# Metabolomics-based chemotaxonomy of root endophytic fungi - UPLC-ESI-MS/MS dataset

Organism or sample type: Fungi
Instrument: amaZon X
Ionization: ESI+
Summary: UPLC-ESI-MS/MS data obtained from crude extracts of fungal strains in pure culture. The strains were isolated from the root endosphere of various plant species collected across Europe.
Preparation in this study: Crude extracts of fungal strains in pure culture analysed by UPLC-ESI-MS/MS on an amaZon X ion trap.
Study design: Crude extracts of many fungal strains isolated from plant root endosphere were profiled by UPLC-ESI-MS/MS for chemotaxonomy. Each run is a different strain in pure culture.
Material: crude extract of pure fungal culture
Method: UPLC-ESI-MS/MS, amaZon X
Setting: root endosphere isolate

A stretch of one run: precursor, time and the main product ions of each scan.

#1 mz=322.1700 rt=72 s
Abundant (40-100%): 192.985. Less abundant (10-40%): 302.011 303.989. Low abundance (0-10%): 165.043 190.984 194.047 277.079 277.950 293.072 305.048.

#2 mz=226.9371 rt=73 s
Abundant (40-100%): 182.992 208.055. Less abundant (10-40%): 206.986 209.067. Low abundance (0-10%): 122.978 151.114 164.049 166.979 181.107 192.950.

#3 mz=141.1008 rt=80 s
Abundant (40-100%): 112.019.

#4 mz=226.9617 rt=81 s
Abundant (40-100%): 183.024. Less abundant (10-40%): 207.125 208.020 209.064. Low abundance (0-10%): 151.164 161.103 165.081 166.095 166.928 206.894.

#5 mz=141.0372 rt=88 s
Abundant (40-100%): 132.460.

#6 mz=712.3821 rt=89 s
Abundant (40-100%): 540.145 694.191. Less abundant (10-40%): 369.124 495.154 541.154 666.196 667.163 684.200 695.151. Low abundance (0-10%): 483.105.

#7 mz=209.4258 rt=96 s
Abundant (40-100%): 165.096 180.064 188.995 191.025. Less abundant (10-40%): 132.007 133.043 149.032 151.171 181.110 192.818.

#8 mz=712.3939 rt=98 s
Abundant (40-100%): 369.057 540.165 694.194. Less abundant (10-40%): 495.055 505.068 541.057 655.159 667.187 684.211 695.071.

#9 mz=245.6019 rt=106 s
Abundant (40-100%): 120.071 217.040. Less abundant (10-40%): 170.033 200.063 215.938 226.020 227.013 228.028. Low abundance (0-10%): 161.127 241.928.

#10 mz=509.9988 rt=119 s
Abundant (40-100%): 358.968. Less abundant (10-40%): 357.992 359.944. Low abundance (0-10%): 451.021 460.159 463.913 465.997 491.090 491.969 492.948.

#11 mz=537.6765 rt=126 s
Abundant (40-100%): 339.974 342.020 368.017 375.007 385.035 385.972 388.017 463.221 517.996 519.071.

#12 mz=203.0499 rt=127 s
Abundant (40-100%): 179.964. Less abundant (10-40%): 159.087 165.940 177.941 183.020 185.082 186.044. Low abundance (0-10%): 157.959 159.852 182.776.

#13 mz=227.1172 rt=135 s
Abundant (40-100%): 183.041. Less abundant (10-40%): 209.046. Low abundance (0-10%): 122.048 153.014 157.928 184.010 198.078 199.147 207.096 208.073.

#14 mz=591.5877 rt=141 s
Abundant (40-100%): 393.976 394.965 411.980 475.653. Less abundant (10-40%): 410.941 412.979 434.126 454.179 475.302 475.974.

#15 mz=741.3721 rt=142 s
Abundant (40-100%): 563.142 564.194 569.057 723.153. Less abundant (10-40%): 398.054 561.957 696.130 713.148 721.984 724.066.

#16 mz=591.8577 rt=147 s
Abundant (40-100%): 393.943 394.957 475.516. Less abundant (10-40%): 411.964 412.967 430.982 455.904 474.991 475.854 476.650.

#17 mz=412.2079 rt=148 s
Abundant (40-100%): 394.004. Less abundant (10-40%): 394.967. Low abundance (0-10%): 163.079 250.936 392.061 393.042 395.983.

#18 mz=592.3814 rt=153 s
Abundant (40-100%): 393.960 394.965 395.942 475.547. Less abundant (10-40%): 377.972 411.988 431.785 432.484 454.783 475.881.

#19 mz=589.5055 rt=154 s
Abundant (40-100%): 393.927 394.949 410.907 411.961 473.420 475.372. Less abundant (10-40%): 391.944 392.947 455.458 474.387.

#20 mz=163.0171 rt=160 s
Abundant (40-100%): 121.083 139.990 143.165.

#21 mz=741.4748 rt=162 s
Abundant (40-100%): 569.080 723.152. Less abundant (10-40%): 398.027 455.083 512.099 524.042 570.030 696.099 713.160 724.167.

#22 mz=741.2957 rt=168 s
Abundant (40-100%): 569.082. Less abundant (10-40%): 398.070 512.093 524.071 570.040 586.061 695.192 696.163 713.129 723.128.

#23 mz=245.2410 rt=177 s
Abundant (40-100%): 120.024 217.056 225.050. Less abundant (10-40%): 188.138 199.893 201.027 215.072 225.973 227.001 227.939.

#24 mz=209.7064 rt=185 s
Abundant (40-100%): 165.164 167.912 179.979 191.037 191.781 192.832. Less abundant (10-40%): 123.053 189.897 201.053.

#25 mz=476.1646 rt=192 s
Abundant (40-100%): 428.026 440.004 458.043 459.027. Less abundant (10-40%): 411.009 412.012 429.049 441.017 445.987 460.020.

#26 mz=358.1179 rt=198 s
Abundant (40-100%): 295.976. Less abundant (10-40%): 270.023 296.993. Low abundance (0-10%): 271.032 281.921 293.954 313.974 314.934 339.898 340.915.

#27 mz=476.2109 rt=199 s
Abundant (40-100%): 457.051 458.016 458.963. Less abundant (10-40%): 300.119 415.957 417.019 429.075 431.052 432.016 440.005.

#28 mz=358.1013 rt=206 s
Abundant (40-100%): 295.980. Less abundant (10-40%): 269.953 296.967 313.903 340.001. Low abundance (0-10%): 293.977 330.101 338.091 339.034 341.077.

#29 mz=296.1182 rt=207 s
Abundant (40-100%): 275.996 277.057 278.004. Less abundant (10-40%): 235.096 236.020 247.984 249.964 268.001 278.985 281.119.

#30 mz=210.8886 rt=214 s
Abundant (40-100%): 191.075 191.922 193.039. Less abundant (10-40%): 123.097 149.003 158.961 165.036 167.134 175.016 181.064.
